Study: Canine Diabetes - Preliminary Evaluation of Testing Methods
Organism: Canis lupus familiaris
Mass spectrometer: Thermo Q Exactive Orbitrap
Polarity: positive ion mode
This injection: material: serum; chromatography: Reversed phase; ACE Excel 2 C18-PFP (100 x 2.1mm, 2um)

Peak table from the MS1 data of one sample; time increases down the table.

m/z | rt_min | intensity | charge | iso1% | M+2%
157.1334 | 0.73 | 3.2e5 | - | - | -
115.0753 | 0.73 | 1.1e6 | - | - | -
144.0654 | 0.73 | 1.1e6 | 1 | 11 | -
204.0858 | 0.73 | 5.4e5 | - | - | -
357.1063 | 0.73 | 4.4e5 | - | - | -
342.1383 | 0.73 | 3.7e5 | - | - | -
106.0862 | 0.73 | 3.5e5 | - | - | -
88.0393 | 0.73 | 3.2e5 | - | - | -
141.1272 | 0.73 | 3.0e5 | - | - | -
92.0591 | 0.73 | 2.3e5 | - | - | -
331.1105 | 0.73 | 1.7e5 | - | - | -
183.0857 | 0.73 | 1.7e5 | - | - | -
152.0373 | 0.73 | 1.3e6 | - | - | -
390.1045 | 0.73 | 7.8e5 | - | - | -
154.0474 | 0.73 | 6.6e5 | - | - | -
168.0653 | 0.73 | 2.6e5 | - | - | -
293.1444 | 0.73 | 2.5e5 | - | - | -
290.0751 | 0.73 | 2.3e5 | - | - | -
95.0855 | 0.73 | 1.9e5 | - | - | -
155.0698 | 0.73 | 1.8e5 | - | - | -
153.0754 | 0.73 | 1.8e5 | - | - | -
155.1426 | 0.73 | 1.7e5 | - | - | -
81.0699 | 0.73 | 1.7e5 | - | - | -
263.0727 | 0.74 | 3.2e5 | - | - | -
129.0657 | 0.74 | 2.1e5 | - | - | -
445.0849 | 0.74 | 1.9e5 | - | - | -
189.9930 | 0.74 | 1.8e5 | - | - | -
266.1104 | 0.74 | 1.1e6 | 1 | 12 | -
296.0653 | 0.74 | 5.7e5 | - | - | -
105.0546 | 0.74 | 2.1e5 | - | - | -
244.1284 | 0.74 | 9.8e5 | 1 | 10 | -
218.1496 | 0.74 | 7.7e5 | - | - | -
468.1405 | 0.74 | 5.0e5 | 1 | 16 | -
252.1070 | 0.74 | 3.2e5 | - | - | -
274.0892 | 0.74 | 2.3e5 | - | - | -
212.1021 | 0.74 | 2.1e5 | - | - | -
446.1582 | 0.74 | 1.8e5 | - | - | -
245.0735 | 0.75 | 5.0e5 | - | - | -
143.0700 | 0.75 | 3.6e5 | - | - | -
263.1107 | 0.75 | 4.1e5 | - | - | -
334.1036 | 0.75 | 3.5e5 | - | - | -
122.0690 | 0.75 | 7.8e5 | - | - | -
95.0600 | 0.75 | 3.5e5 | - | - | -
102.0661 | 0.75 | 2.4e5 | - | - | -
302.1339 | 0.75 | 1.9e5 | - | - | -
178.1071 | 0.76 | 4.0e5 | - | - | -
214.0583 | 0.76 | 1.1e6 | - | - | -
170.0420 | 0.76 | 7.4e5 | 1 | 7 | -
353.0802 | 0.76 | 5.8e5 | 1 | 12 | 12
83.0215 | 0.76 | 5.0e5 | - | - | -
363.1298 | 0.76 | 4.1e5 | - | - | -
265.0223 | 0.76 | 3.9e5 | - | - | -
252.1337 | 0.76 | 2.6e5 | - | - | -
236.0789 | 0.76 | 2.1e5 | - | - | -
266.1591 | 0.76 | 9.6e5 | 1 | 11 | -
373.1794 | 0.76 | 4.7e5 | 1 | 13 | -
358.2074 | 0.76 | 2.1e5 | - | - | -
185.1170 | 0.76 | 1.7e5 | - | - | -
306.2127 | 0.77 | 1.3e6 | - | - | -
156.0418 | 0.77 | 1.1e6 | - | - | -
235.1397 | 0.77 | 1.0e6 | - | - | -
305.1132 | 0.77 | 9.6e5 | - | - | -
315.1628 | 0.77 | 8.7e5 | - | - | -
308.2170 | 0.77 | 5.9e5 | - | - | -
315.2016 | 0.77 | 5.7e5 | - | - | -
337.1837 | 0.77 | 3.1e5 | - | - | -
122.0267 | 0.77 | 1.8e5 | - | - | -
164.1280 | 0.77 | 4.6e5 | - | - | -
237.1804 | 0.77 | 3.7e5 | - | - | -
86.0600 | 0.77 | 2.9e5 | - | - | -
173.0553 | 0.77 | 2.5e5 | - | - | -
180.0433 | 0.77 | 2.2e5 | - | - | -
144.9920 | 0.77 | 2.1e5 | - | - | -
129.0908 | 0.77 | 9.3e5 | - | - | -
210.0165 | 0.77 | 7.6e5 | - | - | -
201.9833 | 0.77 | 4.3e5 | - | - | -
331.0972 | 0.77 | 3.2e5 | - | - | -
191.0657 | 0.77 | 2.4e5 | - | - | -
171.1013 | 0.77 | 2.2e5 | - | - | -
171.1487 | 0.77 | 1.7e5 | - | - | -
149.0265 | 0.78 | 1.1e6 | - | - | -
119.0337 | 0.78 | 1.1e6 | - | - | -
220.0663 | 0.78 | 7.5e5 | - | - | -
113.0709 | 0.78 | 6.4e5 | - | - | -
177.0994 | 0.78 | 5.1e5 | - | - | -
171.1374 | 0.78 | 4.8e5 | - | - | -
75.0440 | 0.78 | 4.5e5 | - | - | -
74.0232 | 0.78 | 3.9e5 | - | - | -
273.1200 | 0.78 | 3.8e5 | - | - | -
351.1973 | 0.78 | 3.7e5 | - | - | -
113.0961 | 0.78 | 3.7e5 | - | - | -
309.1284 | 0.78 | 3.7e5 | 1 | 15 | -
139.0754 | 0.78 | 3.6e5 | - | - | -
173.0416 | 0.78 | 3.1e5 | - | - | -
341.1483 | 0.78 | 2.3e5 | - | - | -
385.1117 | 0.78 | 1.7e5 | - | - | -
130.0978 | 0.78 | 1.7e5 | - | - | -
93.0546 | 0.78 | 1.1e6 | - | - | -
141.0907 | 0.78 | 6.2e5 | - | - | -
70.0650 | 0.78 | 3.0e5 | - | - | -
172.9559 | 0.78 | 3.0e5 | - | - | -
91.0390 | 0.78 | 2.7e5 | - | - | -
114.0912 | 0.78 | 2.0e5 | - | - | -
115.0363 | 0.78 | 8.2e5 | - | - | -
99.0552 | 0.78 | 3.5e5 | - | - | -
113.0345 | 0.78 | 2.1e5 | - | - | -
177.0067 | 0.79 | 5.4e5 | - | - | -
262.1390 | 0.79 | 3.6e5 | - | - | -
238.9907 | 0.79 | 2.7e5 | - | - | -
243.0032 | 0.79 | 7.7e5 | - | - | -
149.0341 | 0.80 | 4.1e5 | - | - | -
139.5310 | 0.80 | 3.2e5 | - | - | -
148.0960 | 0.80 | 3.0e5 | - | - | -
160.0477 | 0.80 | 6.4e5 | - | - | -
203.0145 | 0.80 | 6.1e5 | - | - | -
168.0431 | 0.80 | 4.1e5 | - | - | -
132.1021 | 0.80 | 4.1e5 | - | - | -
73.0883 | 0.80 | 1.8e5 | - | - | -
491.3035 | 0.80 | 8.7e5 | - | - | -
469.3211 | 0.80 | 6.9e5 | - | - | -
257.0459 | 0.80 | 5.4e5 | - | - | -
73.0396 | 0.80 | 1.7e5 | - | - | -
137.5267 | 0.80 | 1.2e6 | - | - | -
178.0245 | 0.80 | 8.0e5 | - | - | -
131.0562 | 0.80 | 6.6e5 | - | - | -
310.1123 | 0.80 | 5.1e5 | - | - | -
202.0382 | 0.80 | 4.2e5 | - | - | -
317.0945 | 0.80 | 4.0e5 | - | - | -
254.1379 | 0.80 | 3.7e5 | - | - | -
105.1039 | 0.81 | 5.2e5 | - | - | -
260.0582 | 0.81 | 9.1e5 | - | - | -
141.0711 | 0.81 | 6.7e5 | - | - | -
195.5989 | 0.81 | 3.9e5 | - | - | -
184.0633 | 0.81 | 3.9e5 | - | - | -
204.0862 | 0.81 | 3.2e5 | - | - | -
99.0552 | 0.81 | 3.0e5 | - | - | -
146.0810 | 0.82 | 7.1e5 | - | - | -
189.0228 | 0.82 | 4.5e5 | - | - | -
177.0866 | 0.82 | 3.6e5 | - | - | -
113.0325 | 0.82 | 3.1e5 | - | - | -
254.9708 | 0.82 | 2.8e5 | - | - | -
377.0372 | 0.82 | 2.6e5 | - | - | -
263.0703 | 0.82 | 1.2e6 | - | - | -
115.0868 | 0.82 | 8.6e5 | - | - | -
111.0440 | 0.82 | 7.4e5 | - | - | -
192.0349 | 0.82 | 5.8e5 | - | - | -
81.0335 | 0.82 | 5.0e5 | - | - | -
153.0907 | 0.82 | 3.2e5 | - | - | -
113.0596 | 0.82 | 8.6e5 | - | - | -
266.0824 | 0.82 | 8.0e5 | - | - | -
87.0441 | 0.82 | 6.1e5 | - | - | -
88.0757 | 0.82 | 5.3e5 | - | - | -
413.0954 | 0.82 | 3.8e5 | - | - | -
204.5621 | 0.82 | 3.1e5 | - | - | -
274.0686 | 0.82 | 2.9e5 | - | - | -
89.0345 | 0.82 | 2.7e5 | - | - | -
83.0491 | 0.82 | 2.5e5 | - | - | -
407.0711 | 0.82 | 2.0e5 | - | - | -
84.0443 | 0.82 | 1.9e5 | - | - | -
105.0673 | 0.82 | 1.9e5 | - | - | -
173.0918 | 0.82 | 1.8e5 | - | - | -
152.0467 | 0.83 | 7.7e5 | - | - | -
264.9996 | 0.83 | 7.5e5 | - | - | -
122.5279 | 0.83 | 7.0e5 | - | - | -
191.1021 | 0.83 | 6.8e5 | - | - | -
173.0417 | 0.83 | 3.0e5 | - | - | -
148.0423 | 0.83 | 2.8e5 | - | - | -
140.5384 | 0.83 | 1.2e6 | - | - | -
136.0427 | 0.83 | 2.6e5 | - | - | -
204.0296 | 0.83 | 1.1e6 | - | - | -
275.1340 | 0.83 | 9.8e5 | - | - | -
226.0551 | 0.83 | 8.3e5 | - | - | -
231.0106 | 0.83 | 7.7e5 | - | - | -
246.1803 | 0.83 | 4.7e5 | - | - | -
127.1116 | 0.83 | 4.1e5 | - | - | -
156.0262 | 0.83 | 2.9e5 | - | - | -
91.0271 | 0.83 | 2.6e5 | - | - | -
255.0440 | 0.83 | 1.8e5 | - | - | -
249.0274 | 0.84 | 1.1e6 | - | - | -
132.0656 | 0.84 | 5.6e5 | - | - | -
156.0630 | 0.84 | 3.5e5 | - | - | -
191.0181 | 0.84 | 2.6e5 | - | - | -
175.1074 | 0.84 | 2.6e5 | - | - | -
71.0726 | 0.84 | 2.4e5 | - | - | -
111.0552 | 0.84 | 2.2e5 | - | - | -
206.0255 | 0.84 | 2.2e5 | - | - | -
84.9595 | 0.84 | 4.5e5 | - | - | -
133.0495 | 0.84 | 3.4e5 | - | - | -
205.0818 | 0.84 | 4.6e5 | - | - | -
74.0234 | 0.84 | 2.6e5 | - | - | -
191.1499 | 0.85 | 9.4e5 | - | - | -
119.0697 | 0.85 | 2.4e5 | - | - | -
160.0343 | 0.85 | 7.4e5 | - | - | -
137.0804 | 0.85 | 6.1e5 | - | - | -
192.5754 | 0.85 | 3.0e5 | - | - | -
350.1548 | 0.85 | 2.5e5 | - | - | -
315.0855 | 0.85 | 2.4e5 | - | - | -
211.0432 | 0.85 | 7.2e5 | - | - | -
200.0230 | 0.85 | 6.0e5 | - | - | -
247.1396 | 0.85 | 2.1e5 | - | - | -
365.1046 | 0.85 | 6.0e5 | - | - | -
188.1025 | 0.85 | 4.5e5 | - | - | -
132.0035 | 0.85 | 2.0e5 | - | - | -
161.0917 | 0.86 | 1.2e6 | - | - | -
257.0736 | 0.86 | 1.1e6 | - | - | -
147.0220 | 0.86 | 9.5e5 | - | - | -
81.5205 | 0.86 | 8.0e5 | - | - | -
147.0651 | 0.86 | 6.5e5 | - | - | -
235.0918 | 0.86 | 4.9e5 | - | - | -
109.1011 | 0.86 | 3.5e5 | - | - | -
159.0623 | 0.86 | 3.3e5 | - | - | -
360.1494 | 0.86 | 3.1e5 | - | - | -
259.1395 | 0.86 | 2.2e5 | - | - | -
206.1128 | 0.86 | 1.7e5 | - | - | -
114.0549 | 0.86 | 4.6e5 | - | - | -
172.9562 | 0.86 | 4.5e5 | - | - | -
99.0803 | 0.86 | 2.0e5 | - | - | -
198.0251 | 0.86 | 1.8e5 | - | - | -
103.0501 | 0.86 | 6.5e5 | - | - | -
199.0628 | 0.86 | 2.4e5 | - | - | -
200.0439 | 0.86 | 1.7e5 | - | - | -
86.0600 | 0.87 | 2.3e5 | - | - | -
157.5365 | 0.87 | 2.2e5 | - | - | -
211.5514 | 0.87 | 1.9e5 | - | - | -
254.1491 | 0.87 | 7.2e5 | 1 | 12 | -
223.1646 | 0.87 | 6.4e5 | - | - | -
286.1138 | 0.87 | 2.9e5 | - | - | -
226.1179 | 0.87 | 2.6e5 | - | - | -
100.0289 | 0.87 | 1.7e5 | - | - | -
115.0390 | 0.87 | 3.8e5 | - | - | -
112.0616 | 0.87 | 3.1e5 | - | - | -
97.0647 | 0.87 | 2.0e5 | - | - | -
95.0854 | 0.87 | 2.0e5 | - | - | -
114.0913 | 0.87 | 1.8e5 | - | - | -
105.0657 | 0.87 | 1.7e5 | - | - | -
181.1539 | 0.88 | 7.6e5 | - | - | -
149.9402 | 0.88 | 2.8e5 | - | - | -
264.1181 | 0.88 | 1.9e5 | - | - | -
138.0788 | 0.88 | 2.0e5 | - | - | -
279.0829 | 0.88 | 1.7e5 | - | - | -
183.0756 | 0.88 | 2.2e5 | - | - | -
126.9982 | 0.88 | 2.1e5 | - | - | -
104.0342 | 0.88 | 2.0e5 | - | - | -
207.1447 | 0.89 | 8.7e5 | 1 | 9 | -
88.0392 | 0.89 | 6.4e5 | - | - | -
141.1271 | 0.89 | 2.5e5 | - | - | -
73.0284 | 0.89 | 2.3e5 | - | - | -
285.1274 | 0.89 | 2.3e5 | - | - | -
185.1167 | 0.89 | 1.7e5 | - | - | -
205.1178 | 0.89 | 4.7e5 | - | - | -
72.0552 | 0.89 | 3.1e5 | - | - | -
216.0287 | 0.89 | 2.5e5 | - | - | -
87.0786 | 0.89 | 2.2e5 | - | - | -
98.0575 | 0.90 | 4.8e5 | - | - | -
116.0526 | 0.90 | 2.3e5 | - | - | -
166.5414 | 0.90 | 1.7e5 | - | - | -
153.1483 | 0.90 | 1.7e5 | - | - | -
245.1349 | 0.90 | 7.2e5 | - | - | -
207.1698 | 0.90 | 2.6e5 | - | - | -
153.1270 | 0.90 | 2.4e5 | - | - | -
269.1236 | 0.90 | 2.6e5 | - | - | -
131.0815 | 0.90 | 2.6e5 | - | - | -
86.0600 | 0.90 | 2.3e5 | - | - | -
145.0857 | 0.90 | 1.9e5 | - | - | -
124.0391 | 0.90 | 1.8e5 | - | - | -
130.0862 | 0.91 | 9.1e5 | - | - | -
117.0546 | 0.91 | 8.8e5 | - | - | -
231.1446 | 0.91 | 6.5e5 | - | - | -
111.0804 | 0.91 | 4.0e5 | - | - | -
139.1115 | 0.91 | 3.8e5 | - | - | -
81.0699 | 0.91 | 1.7e5 | - | - | -
90.0913 | 0.91 | 1.2e6 | - | - | -
127.0752 | 0.91 | 8.3e5 | - | - | -
213.1226 | 0.91 | 5.5e5 | - | - | -
139.0752 | 0.91 | 3.7e5 | - | - | -
86.0711 | 0.91 | 2.8e5 | - | - | -
162.9973 | 0.91 | 2.6e5 | - | - | -
122.0599 | 0.91 | 1.8e5 | - | - | -
249.1063 | 0.91 | 9.7e5 | - | - | -
143.5263 | 0.91 | 8.2e5 | - | - | -
231.1332 | 0.91 | 5.6e5 | - | - | -
147.1125 | 0.91 | 4.9e5 | - | - | -
198.0182 | 0.91 | 2.4e5 | - | - | -
140.0289 | 0.91 | 2.4e5 | - | - | -
253.1264 | 0.91 | 1.8e5 | - | - | -
173.0917 | 0.92 | 1.4e6 | - | - | -
137.5262 | 0.92 | 4.8e5 | - | - | -
251.1131 | 0.92 | 3.8e5 | - | - | -
127.0864 | 0.92 | 2.8e5 | - | - | -
71.0240 | 0.92 | 2.1e5 | - | - | -
274.0914 | 0.92 | 1.9e5 | - | - | -
123.0803 | 0.92 | 1.7e5 | - | - | -
206.0877 | 0.92 | 8.5e5 | - | - | -
143.0563 | 0.92 | 6.6e5 | - | - | -
212.1000 | 0.92 | 4.3e5 | - | - | -
136.5072 | 0.92 | 3.5e5 | - | - | -
92.5223 | 0.92 | 3.2e5 | - | - | -
243.0034 | 0.92 | 2.5e5 | - | - | -
148.0151 | 0.92 | 2.2e5 | - | - | -
191.1021 | 0.92 | 2.1e5 | - | - | -
134.5211 | 0.92 | 1.9e5 | - | - | -
123.5416 | 0.92 | 1.8e5 | - | - | -
211.0433 | 0.92 | 1.1e6 | - | - | -
128.5211 | 0.92 | 7.4e5 | - | - | -
155.1064 | 0.92 | 4.1e5 | - | - | -
123.5941 | 0.92 | 4.1e5 | - | - | -
125.0596 | 0.92 | 3.2e5 | - | - | -
199.1689 | 0.92 | 2.3e5 | - | - | -
186.0870 | 0.92 | 2.3e5 | - | - | -
155.0342 | 0.92 | 2.0e5 | - | - | -
139.0626 | 0.92 | 7.1e5 | - | - | -
160.0370 | 0.92 | 5.0e5 | - | - | -
152.5842 | 0.92 | 2.3e5 | - | - | -
116.1069 | 0.92 | 2.1e5 | - | - | -
184.0599 | 0.93 | 8.3e5 | - | - | -
237.1805 | 0.93 | 4.8e5 | - | - | -
130.9655 | 0.93 | 4.6e5 | - | - | -
169.1220 | 0.93 | 2.8e5 | - | - | -
161.8954 | 0.93 | 2.5e5 | - | - | -
123.1167 | 0.93 | 2.4e5 | - | - | -
82.0263 | 0.93 | 2.3e5 | - | - | -
297.1523 | 0.93 | 2.1e5 | - | - | -
205.0812 | 0.93 | 1.3e6 | - | - | -
70.0126 | 0.93 | 9.2e5 | - | - | -
186.9557 | 0.93 | 2.7e5 | - | - | -
176.0911 | 0.93 | 2.2e5 | - | - | -
177.9795 | 0.93 | 1.9e5 | - | - | -
167.1061 | 0.93 | 1.8e5 | - | - | -
143.0701 | 0.93 | 4.0e5 | - | - | -
280.1943 | 0.93 | 1.9e5 | - | - | -
484.3227 | 0.93 | 1.8e5 | - | - | -
171.1011 | 0.94 | 3.0e5 | - | - | -
146.0809 | 0.94 | 6.5e5 | - | - | -
111.0391 | 0.94 | 2.8e5 | - | - | -
121.0498 | 0.94 | 2.7e5 | - | - | -
279.1908 | 0.94 | 1.3e6 | - | - | -
143.0313 | 0.94 | 3.9e5 | - | - | -
171.9916 | 0.94 | 3.7e5 | - | - | -
135.9452 | 0.94 | 3.0e5 | - | - | -
108.5364 | 0.94 | 2.7e5 | - | - | -
223.9881 | 0.94 | 1.9e5 | - | - | -
115.0501 | 0.94 | 1.8e5 | - | - | -
210.0603 | 0.95 | 5.7e5 | - | - | -
166.0259 | 0.95 | 4.4e5 | 2 | 19 | -
118.5256 | 0.95 | 4.2e5 | - | - | -
70.0649 | 0.95 | 2.9e5 | - | - | -
215.0155 | 0.95 | 2.4e5 | - | - | -
168.0322 | 0.95 | 1.0e6 | - | - | -
157.0607 | 0.95 | 1.0e6 | 1 | 5 | -
196.0632 | 0.95 | 5.3e5 | - | - | -
120.9806 | 0.95 | 4.7e5 | - | - | -
126.0219 | 0.95 | 3.9e5 | - | - | -
190.0138 | 0.95 | 2.2e5 | - | - | -
185.0231 | 0.95 | 1.8e5 | - | - | -
158.9611 | 0.95 | 1.0e6 | - | - | -
127.0500 | 0.95 | 9.8e5 | 1 | 5 | -
139.9820 | 0.95 | 8.3e5 | - | - | -
141.0908 | 0.95 | 6.0e5 | 1 | 10 | -
176.9714 | 0.95 | 2.9e5 | - | - | -
123.0107 | 0.95 | 1.9e5 | - | - | -
160.0604 | 0.95 | 1.8e5 | - | - | -
197.0893 | 0.96 | 9.5e5 | - | - | -
112.0756 | 0.96 | 7.9e5 | 1 | 8 | -
157.1221 | 0.96 | 6.3e5 | 1 | 10 | -
185.1533 | 0.96 | 3.2e5 | 1 | 14 | -
176.1041 | 0.96 | 3.1e5 | - | - | -
132.0655 | 0.96 | 7.5e5 | - | - | -
129.1020 | 0.96 | 3.8e5 | - | - | -
293.2061 | 0.96 | 2.4e5 | - | - | -
259.0592 | 0.96 | 1.7e5 | - | - | -
153.0214 | 0.96 | 2.5e5 | - | - | -
200.9954 | 0.96 | 2.5e5 | - | - | -
159.0765 | 0.96 | 2.0e5 | - | - | -
104.0341 | 0.97 | 1.8e5 | - | - | -
201.0614 | 0.97 | 3.0e5 | - | - | -
143.0813 | 0.98 | 1.1e6 | - | - | -
184.9851 | 0.98 | 5.9e5 | - | - | -
184.0713 | 0.98 | 4.6e5 | - | - | -
158.0027 | 0.98 | 4.1e5 | - | - | -
205.0015 | 0.98 | 3.4e5 | - | - | -
180.9895 | 0.98 | 2.0e5 | - | - | -
210.0429 | 0.98 | 1.8e5 | - | - | -
198.0426 | 0.98 | 1.8e5 | - | - | -
109.5204 | 0.99 | 7.2e5 | - | - | -
121.0284 | 0.99 | 1.9e5 | - | - | -
233.1238 | 0.99 | 5.5e5 | 1 | 9 | -
85.0284 | 1.00 | 4.9e5 | - | - | -
212.1024 | 1.00 | 2.7e5 | - | - | -
239.1231 | 1.00 | 5.1e5 | - | - | -
185.0302 | 1.00 | 3.1e5 | - | - | -
142.0473 | 1.00 | 1.2e6 | 1 | 5 | 7
165.1226 | 1.00 | 2.0e5 | - | - | -
231.0107 | 1.01 | 1.9e5 | - | - | -
166.0836 | 1.02 | 6.8e5 | 1 | 8 | -
158.0448 | 1.02 | 3.0e5 | - | - | -
146.5385 | 1.02 | 7.5e5 | - | - | -
212.1123 | 1.02 | 7.1e5 | 1 | 6 | -
225.1227 | 1.02 | 5.5e5 | 1 | 12 | -
137.5334 | 1.02 | 2.7e5 | - | - | -
217.0678 | 1.02 | 6.8e5 | 1 | 8 | -
